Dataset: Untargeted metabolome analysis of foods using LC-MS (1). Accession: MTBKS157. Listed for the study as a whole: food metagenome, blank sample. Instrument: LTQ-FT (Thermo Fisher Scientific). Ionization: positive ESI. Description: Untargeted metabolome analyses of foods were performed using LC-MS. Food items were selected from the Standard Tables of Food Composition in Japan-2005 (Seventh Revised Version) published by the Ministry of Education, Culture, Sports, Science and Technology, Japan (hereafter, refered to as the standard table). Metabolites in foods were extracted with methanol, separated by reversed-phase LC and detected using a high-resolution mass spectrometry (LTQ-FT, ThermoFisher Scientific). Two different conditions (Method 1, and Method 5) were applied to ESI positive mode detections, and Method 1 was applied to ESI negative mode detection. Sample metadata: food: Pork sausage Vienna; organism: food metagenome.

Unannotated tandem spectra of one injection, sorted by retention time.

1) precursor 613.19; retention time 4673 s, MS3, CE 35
strong (>30%): 581.3347
medium (5-30%): 595.8091 180.1812 540.2805 595.0300
weak (<5%): 327.2681 538.4719 417.6835 528.0505 598.5074 570.2557 577.2790 553.3273 585.6252 382.3037 210.1325 395.5061

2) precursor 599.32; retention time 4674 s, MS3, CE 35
strong (>30%): 430.2801 581.2996
medium (5-30%): 563.2300 564.2424 404.3222 582.3515 412.2866 584.3990
weak (<5%): 448.2408 370.1576 378.4640 402.2707 418.1776 248.9829 545.2231 388.3380 386.1535 323.2913 492.3663 200.0368 387.2495 260.9931

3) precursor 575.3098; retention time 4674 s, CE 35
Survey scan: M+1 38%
strong (>30%): 288.1674

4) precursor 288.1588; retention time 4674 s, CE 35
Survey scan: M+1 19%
strong (>30%): 135.0150
medium (5-30%): 202.9881 160.9765 85.9842 135.9487 174.9881 204.1652 162.0477
weak (<5%): 112.0074 131.0037 166.0855 176.0965 98.0779 138.0953 271.2286 87.0575 152.9874 173.0804 144.9938 83.9733 185.0572 270.2335

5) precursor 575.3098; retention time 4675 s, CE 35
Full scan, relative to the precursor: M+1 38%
strong (>30%): 288.2599
medium (5-30%): 289.2255

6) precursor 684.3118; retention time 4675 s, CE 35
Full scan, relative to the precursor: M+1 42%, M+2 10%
strong (>30%): 397.2142
medium (5-30%): 310.2460
weak (<5%): 665.6361 369.3528

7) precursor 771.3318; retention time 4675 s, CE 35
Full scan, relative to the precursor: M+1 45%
strong (>30%): 397.2561
weak (<5%): 595.2577 555.2642 647.3766 230.0686 558.2808

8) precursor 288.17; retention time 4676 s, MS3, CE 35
strong (>30%): 134.9358 202.9803
medium (5-30%): 161.0581 85.8802 175.1277 111.9745 270.2593
weak (<5%): 145.0395 130.9952 97.9990 145.8590 138.0131 173.0780 140.1565 117.1072 205.0966 166.0244 152.9843 152.0294 102.9415 186.9803

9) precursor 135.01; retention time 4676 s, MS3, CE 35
strong (>30%): 106.6176 78.8861

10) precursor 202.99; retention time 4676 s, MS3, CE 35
strong (>30%): 134.9957
medium (5-30%): 175.0825 172.9672 185.0770 161.0580 143.2316 92.8184 144.9086
weak (<5%): 188.1113

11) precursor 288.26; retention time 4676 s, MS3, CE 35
strong (>30%): 135.0173
medium (5-30%): 203.0632 161.2124 162.0862 135.8751 117.1525 139.8395 174.8240 145.1143 86.1301
weak (<5%): 173.2277 152.1068 138.2001 131.7552 270.4689 166.0836 153.2028

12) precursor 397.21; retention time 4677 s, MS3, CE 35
strong (>30%): 216.0510
medium (5-30%): 349.2144 217.1347 175.8673
weak (<5%): 203.0439 203.6444 213.0597 381.9323 256.6456 214.0168 172.8190

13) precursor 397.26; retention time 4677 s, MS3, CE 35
strong (>30%): 215.9857 217.1656 213.1661 349.1537
medium (5-30%): 367.1567 202.9089 173.1083 186.1384
weak (<5%): 303.2560 174.9430 325.7010 323.4478 200.9177 183.8611

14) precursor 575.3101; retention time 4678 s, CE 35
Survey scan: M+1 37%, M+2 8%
strong (>30%): 288.1808

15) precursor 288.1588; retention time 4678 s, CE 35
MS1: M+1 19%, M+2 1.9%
strong (>30%): 134.9831 203.0082
medium (5-30%): 160.9609 86.0026 136.0177 174.9599 204.0610 162.0925
weak (<5%): 270.1469 111.9966 97.9437 153.0331 145.0406 173.1166 166.0869 138.0501 130.8990 152.0769 140.0338 117.0039 271.0740 128.0981

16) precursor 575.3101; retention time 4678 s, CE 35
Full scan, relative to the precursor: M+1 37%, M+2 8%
strong (>30%): 288.1843
medium (5-30%): 289.2535
weak (<5%): 567.0067 559.3483 539.2962 558.3972 557.2349 502.4604

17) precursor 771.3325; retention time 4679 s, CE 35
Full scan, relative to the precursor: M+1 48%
strong (>30%): 397.2565
weak (<5%): 595.3226 734.7211

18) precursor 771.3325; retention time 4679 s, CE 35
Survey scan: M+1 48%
strong (>30%): 397.2988 398.2698
weak (<5%): 753.4387 739.4922 725.7136 745.6044 754.4058 478.5010 759.3958 393.2451 627.5231 476.0796 518.3398 712.3763 631.5477 596.2341 757.7784 595.1797 447.5288 767.5380 502.5717 379.3321

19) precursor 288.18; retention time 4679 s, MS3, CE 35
strong (>30%): 135.0223 161.1019
medium (5-30%): 203.0988 85.9940 175.0648 111.8189
weak (<5%): 138.0640 130.8301 270.1739 98.1157 172.9572 144.9932 152.1242 184.9278 163.8725 186.9389 153.1274

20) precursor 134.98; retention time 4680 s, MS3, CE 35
strong (>30%): 100.1364 78.8221
medium (5-30%): 130.5203

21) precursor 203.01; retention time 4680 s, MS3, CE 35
strong (>30%): 134.8933 175.0639 145.0366
medium (5-30%): 172.9242 185.1480 161.0700 142.9859
weak (<5%): 65.8196 102.8388 147.0748 159.0848 130.9851 121.9505 117.1355

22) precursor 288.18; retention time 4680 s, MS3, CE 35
strong (>30%): 134.9975 203.0328
medium (5-30%): 161.1128 175.1581 187.3182 86.1031 136.0262 184.9379 166.2976 138.0926 84.0009 144.9658
weak (<5%): 124.1147 270.1601 130.8869 177.2413 98.2458 86.9585 151.8745 102.7163

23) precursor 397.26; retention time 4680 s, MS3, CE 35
strong (>30%): 216.0027 200.9794
medium (5-30%): 216.9861 367.2461 175.1513 174.0847 381.8932 256.8238 348.8824
weak (<5%): 326.1436 139.3141 213.1632

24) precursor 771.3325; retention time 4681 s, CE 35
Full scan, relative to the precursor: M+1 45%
strong (>30%): 397.2232
weak (<5%): 595.3139 753.3256

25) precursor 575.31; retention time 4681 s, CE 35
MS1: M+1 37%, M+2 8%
strong (>30%): 288.1907

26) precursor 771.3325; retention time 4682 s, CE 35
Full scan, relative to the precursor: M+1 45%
strong (>30%): 397.2324 398.2483
medium (5-30%): 754.4346
weak (<5%): 571.8857 725.2712 496.4099 630.3036 557.5305 440.1304 596.5714 216.1726 461.3820 548.7598 385.1920

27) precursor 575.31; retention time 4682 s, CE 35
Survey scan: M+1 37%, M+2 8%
strong (>30%): 288.2387 289.1836
weak (<5%): 394.1577 546.0035 485.6663 559.6957 557.4026 495.8638 396.3962 491.2083 463.4914 412.9351

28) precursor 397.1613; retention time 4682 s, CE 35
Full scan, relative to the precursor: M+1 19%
strong (>30%): 215.9652
medium (5-30%): 217.1204 203.0764 349.0973 176.0060 201.0293 382.2388
weak (<5%): 174.9491 379.3000 367.0455 213.0152 214.0238 325.7576 324.8870 337.3394 201.7703 318.9617 185.1433 365.0726

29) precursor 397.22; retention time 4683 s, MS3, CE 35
strong (>30%): 215.9695
medium (5-30%): 213.1472 216.8796 203.0372 349.2588 173.9312 176.1873
weak (<5%): 325.9323 382.3604

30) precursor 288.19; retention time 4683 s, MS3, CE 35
strong (>30%): 134.8987
medium (5-30%): 203.1482 161.0553 85.9535 175.1506 97.9660
weak (<5%): 258.4283 151.7706 158.9256 166.1063 131.0376 145.0697 117.0176

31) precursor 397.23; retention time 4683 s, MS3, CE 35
strong (>30%): 216.1621 216.9233 338.0823 194.8133
medium (5-30%): 349.3799

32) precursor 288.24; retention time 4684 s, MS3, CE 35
strong (>30%): 135.0232 203.1064 86.8265
medium (5-30%): 259.1110 167.3731 112.0064 185.3762 86.0072 136.1013

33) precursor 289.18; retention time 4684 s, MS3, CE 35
strong (>30%): 160.8706 134.8664 175.9108 85.9528 203.6325
medium (5-30%): 261.0125

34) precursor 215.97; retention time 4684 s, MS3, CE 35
strong (>30%): 201.0639

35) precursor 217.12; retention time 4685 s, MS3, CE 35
strong (>30%): 175.9733

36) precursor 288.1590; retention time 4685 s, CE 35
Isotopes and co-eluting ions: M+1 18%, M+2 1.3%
strong (>30%): 135.0088 203.1363 161.0514
medium (5-30%): 86.0302 175.0070 270.2658
weak (<5%): 145.0246 98.0733 131.0505 112.0636 117.0474 138.0251 139.9940 153.1081 173.0884 151.9556 186.9175 204.8916

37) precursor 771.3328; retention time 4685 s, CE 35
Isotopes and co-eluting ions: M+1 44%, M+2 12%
strong (>30%): 397.2306 398.2915
weak (<5%): 638.5079 754.3961 753.4442 453.4446 596.6428 641.4221 755.4810 640.3925 574.2922 725.3957 380.1143 438.0953 726.2128 582.6199 709.7086

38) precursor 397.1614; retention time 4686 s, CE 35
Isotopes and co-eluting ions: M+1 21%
strong (>30%): 216.0654 217.0849
medium (5-30%): 349.1725 176.0473 201.1323 382.1764 203.0737
weak (<5%): 366.1792 367.2644 213.9767 326.1256 175.0427 212.9364 173.1338 365.2544 323.1287 337.2750 245.1947 256.7210 355.3885 164.8907 388.3307

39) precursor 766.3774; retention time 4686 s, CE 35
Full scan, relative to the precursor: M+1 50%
strong (>30%): 391.4506 635.1846 662.4683 653.2990 690.6257 650.0215

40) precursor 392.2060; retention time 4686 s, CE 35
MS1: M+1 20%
strong (>30%): 374.0760 356.9306 148.8854 150.0205 377.3711 280.3169 343.0732 327.9665
medium (5-30%): 342.1198 329.0907 349.3276 340.7159 279.1339 292.2248 260.2688 235.2422 122.1134 174.1115 127.1251 364.3317 255.9338 346.3422

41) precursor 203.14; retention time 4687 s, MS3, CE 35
strong (>30%): 134.9480 175.0736
medium (5-30%): 173.0361 145.0172 161.1171 143.1724
weak (<5%): 185.2708

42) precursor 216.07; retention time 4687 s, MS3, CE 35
strong (>30%): 201.0267
medium (5-30%): 107.6129

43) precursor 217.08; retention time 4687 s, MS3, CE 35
strong (>30%): 176.1170

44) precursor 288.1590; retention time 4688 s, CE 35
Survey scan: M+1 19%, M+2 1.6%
strong (>30%): 134.9924 203.0154
medium (5-30%): 160.9664 85.9997 175.0369
weak (<5%): 111.9596 166.1671 173.1080 131.0078 83.9260 97.9967 270.2406 185.0834 145.0393 153.1603 116.9225 138.0314 187.0164 143.0135 152.0583

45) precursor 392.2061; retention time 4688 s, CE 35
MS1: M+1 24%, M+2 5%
strong (>30%): 328.2132 148.9297 373.8178 280.0040 357.3785 346.2954 360.7701 131.8719 334.2473
medium (5-30%): 350.3070 343.2856 317.2040 276.9381 325.3593 377.4193 167.0588 363.3192 149.9928 167.8801 285.3050 315.1083 338.1489

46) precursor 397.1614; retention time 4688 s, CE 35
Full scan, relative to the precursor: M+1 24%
strong (>30%): 216.1131 217.0626
medium (5-30%): 349.2512 203.1449 379.3184 367.1530
weak (<5%): 212.9162 176.0521 381.9762 175.1514 200.8968 365.0557 174.0464 387.8965 389.6616 325.9086 341.2308 214.1715

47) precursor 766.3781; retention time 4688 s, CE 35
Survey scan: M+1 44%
strong (>30%): 748.3139 563.4872
medium (5-30%): 522.4361 546.5925 708.9310 615.4253 401.4113 711.8545 653.1791 399.4016 451.7072 720.6870 372.2166 692.7292 468.3137 736.5660
weak (<5%): 669.0269 748.9288

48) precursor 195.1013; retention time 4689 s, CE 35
strong (>30%): 162.9778
medium (5-30%): 167.0687
weak (<5%): 135.0066 154.1037 107.0312

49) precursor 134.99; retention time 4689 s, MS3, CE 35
strong (>30%): 77.0498

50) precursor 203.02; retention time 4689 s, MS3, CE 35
strong (>30%): 145.0181 160.9704 134.9048 172.9753 185.1369 175.0103
medium (5-30%): 76.8178 116.9668

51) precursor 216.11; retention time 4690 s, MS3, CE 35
strong (>30%): 201.1774
medium (5-30%): 129.8974 200.5440

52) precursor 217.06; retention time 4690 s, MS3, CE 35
strong (>30%): 176.1271
medium (5-30%): 193.8456

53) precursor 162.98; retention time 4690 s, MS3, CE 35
strong (>30%): 134.9886 106.9862
medium (5-30%): 130.9432 102.9335 147.9831 120.9897 116.9824
weak (<5%): 104.9065 145.0731 132.9529 90.9689 118.9823 115.0180

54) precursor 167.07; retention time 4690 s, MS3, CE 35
strong (>30%): 106.9235
medium (5-30%): 124.0819
weak (<5%): 148.9138 151.7308

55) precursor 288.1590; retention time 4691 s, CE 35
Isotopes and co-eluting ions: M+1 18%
strong (>30%): 135.0236 203.0237 161.0572
medium (5-30%): 85.9390 175.0123 112.0042 270.2983
weak (<5%): 98.0320 185.0834 173.0835 138.1292 145.1588 166.2121 128.0925 152.9855 131.0378 151.9224 140.1175 240.2032 187.1973 83.8694

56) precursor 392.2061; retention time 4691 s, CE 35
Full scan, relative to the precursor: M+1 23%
strong (>30%): 328.2897 279.7350 374.2761
medium (5-30%): 377.1538 357.3167 343.2755 150.1003 149.0363 384.2862 277.0255 350.0770 375.0714 360.8577 261.7643 184.0904 265.2343 187.2134 236.9095 329.1245 167.0910 307.1384 346.1647

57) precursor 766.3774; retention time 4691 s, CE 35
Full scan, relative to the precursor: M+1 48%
strong (>30%): 356.3418 462.7111 653.7224 748.2274 700.7039 585.3751 436.6622 456.6991 706.3561 621.5249 703.4951 523.1364 391.2682
medium (5-30%): 723.2020 578.9138 424.3062 418.1250

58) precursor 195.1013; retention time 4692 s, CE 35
strong (>30%): 162.9773
medium (5-30%): 166.9713
weak (<5%): 135.0260 154.0824 107.0360

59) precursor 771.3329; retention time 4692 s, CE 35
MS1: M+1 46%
strong (>30%): 398.3085 397.2629 399.3515 755.6193
medium (5-30%): 754.3876 598.7838 593.3682 745.7797 304.3340 663.5715 738.0226 586.7261 462.7459 516.3021 715.8072 381.3185 263.0790
weak (<5%): 501.5288 472.4102 756.2673 370.9406

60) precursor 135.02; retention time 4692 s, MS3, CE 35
strong (>30%): 78.8152

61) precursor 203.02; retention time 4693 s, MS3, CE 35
strong (>30%): 134.9525 173.1249 174.9986 161.0110
medium (5-30%): 145.1453 185.1876 171.0477 184.1556 187.7676 116.9761
weak (<5%): 131.0551

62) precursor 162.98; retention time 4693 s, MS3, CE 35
strong (>30%): 134.9875 106.8927
medium (5-30%): 130.9425 102.8953 120.9447
weak (<5%): 116.9748 147.9867 145.0018 133.1132 104.9482

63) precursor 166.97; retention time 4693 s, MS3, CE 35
strong (>30%): 107.0129
medium (5-30%): 123.9897
weak (<5%): 139.1026 78.9723
